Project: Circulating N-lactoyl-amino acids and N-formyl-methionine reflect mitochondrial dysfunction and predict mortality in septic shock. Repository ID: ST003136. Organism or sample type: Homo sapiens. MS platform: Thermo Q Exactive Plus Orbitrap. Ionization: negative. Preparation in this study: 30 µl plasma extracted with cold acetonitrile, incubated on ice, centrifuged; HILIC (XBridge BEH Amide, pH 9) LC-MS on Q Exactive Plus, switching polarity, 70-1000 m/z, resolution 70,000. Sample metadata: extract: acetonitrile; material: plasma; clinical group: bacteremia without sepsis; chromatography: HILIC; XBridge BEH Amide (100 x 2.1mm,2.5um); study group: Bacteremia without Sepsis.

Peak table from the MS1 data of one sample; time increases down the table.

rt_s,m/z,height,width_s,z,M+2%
199,239.093,1.1e6,13,1,-
199,267.135,1.1e6,17,1,-
199,294.056,1.1e6,17,-,-
199,134.037,1.0e6,9,1,-
199,329.161,6.8e5,13,1,-
199,188.093,5.5e5,14,-,-
199,221.030,4.7e5,14,-,-
199,371.094,4.3e5,14,-,-
199,307.119,4.2e5,14,-,-
199,279.099,4.1e5,12,-,-
199,488.193,3.9e5,13,1,-
199,605.334,3.9e5,10,1,-
199,225.065,3.6e5,10,-,-
199,268.801,3.4e5,12,-,-
199,459.092,2.8e5,10,-,-
199,210.842,2.5e5,12,-,-
199,270.798,2.5e5,10,-,-
199,295.082,2.3e5,27,-,-
199,149.046,2.0e5,13,-,-
199,311.078,2.0e5,12,-,-
199,341.124,1.9e5,10,-,-
199,389.182,1.9e5,12,-,-
199,208.845,1.9e5,9,-,-
199,361.151,1.6e5,15,-,-
199,173.046,1.6e5,14,-,-
199,184.007,1.4e5,15,-,-
199,230.013,1.3e5,20,-,-
199,431.229,1.3e5,13,-,-
199,112.013,1.2e5,8,-,-
199,385.151,1.2e5,14,-,-
199,92.051,1.2e5,6,-,-
199,532.313,1.1e5,15,-,-
199,212.840,1.1e5,12,-,-
199,363.075,1.1e5,9,-,-
199,286.772,1.1e5,7,-,-
199,272.795,1.1e5,6,-,-
199,215.093,1.1e5,15,-,-
199,370.098,1.0e5,14,-,-
199,303.145,8.8e4,7,-,-
199,300.068,8.1e4,8,-,-
199,259.041,8.0e4,12,-,-
200,190.055,1.0e6,28,1,-
200,410.059,9.3e5,14,1,-
200,374.082,8.9e5,14,1,-
200,197.046,8.8e5,16,1,-
200,313.070,8.7e5,15,1,36
200,255.135,8.0e5,19,-,-
200,353.105,6.9e5,8,1,-
200,240.028,6.6e5,9,-,-
200,220.062,6.4e5,12,-,-
200,119.050,5.6e5,14,-,-
200,423.115,5.3e5,12,-,-
200,258.992,5.1e5,16,-,-
200,330.092,4.7e5,10,-,-
200,72.993,4.1e5,13,-,-
200,313.120,3.7e5,13,-,-
200,234.036,3.4e5,7,-,-
200,294.993,2.9e5,17,-,-
200,464.054,2.9e5,10,-,-
200,242.025,2.8e5,8,-,-
200,261.088,2.5e5,8,-,-
200,172.062,2.3e5,20,-,-
200,411.203,2.2e5,16,-,-
200,567.318,2.1e5,14,-,-
200,132.868,2.0e5,14,-,-
200,115.004,1.9e5,15,-,-
200,231.028,1.9e5,14,-,-
200,282.081,1.9e5,8,-,-
200,469.172,1.9e5,10,-,-
200,165.056,1.9e5,31,-,-
200,291.145,1.8e5,19,-,-
200,439.161,1.8e5,15,-,-
200,208.062,1.7e5,14,-,-
200,172.098,1.7e5,12,-,-
200,149.072,1.6e5,12,-,-
200,74.001,1.6e5,14,-,-
200,188.056,1.4e5,14,-,-
200,275.036,1.4e5,16,-,-
200,238.109,1.4e5,22,-,-
200,227.062,1.3e5,8,-,-
200,377.218,1.2e5,16,-,-
200,321.001,1.2e5,8,-,-
200,243.028,1.1e5,7,-,-
200,174.965,1.1e5,15,-,-
200,504.145,1.1e5,10,-,-
200,247.082,9.9e4,9,-,-
200,466.051,9.6e4,6,-,-
200,413.218,9.4e4,14,-,-
200,186.077,9.2e4,15,-,-
200,292.050,9.2e4,9,-,-
200,414.233,7.7e4,6,-,-
201,267.035,1.2e6,8,-,-
201,200.035,7.0e5,8,-,-
201,249.088,4.9e5,13,-,-
201,386.065,3.8e5,19,-,-
201,202.032,2.9e5,7,-,-
201,367.055,2.7e5,7,-,-
201,266.039,2.6e5,7,-,-
201,241.049,2.3e5,20,-,-
201,388.062,1.6e5,12,-,-
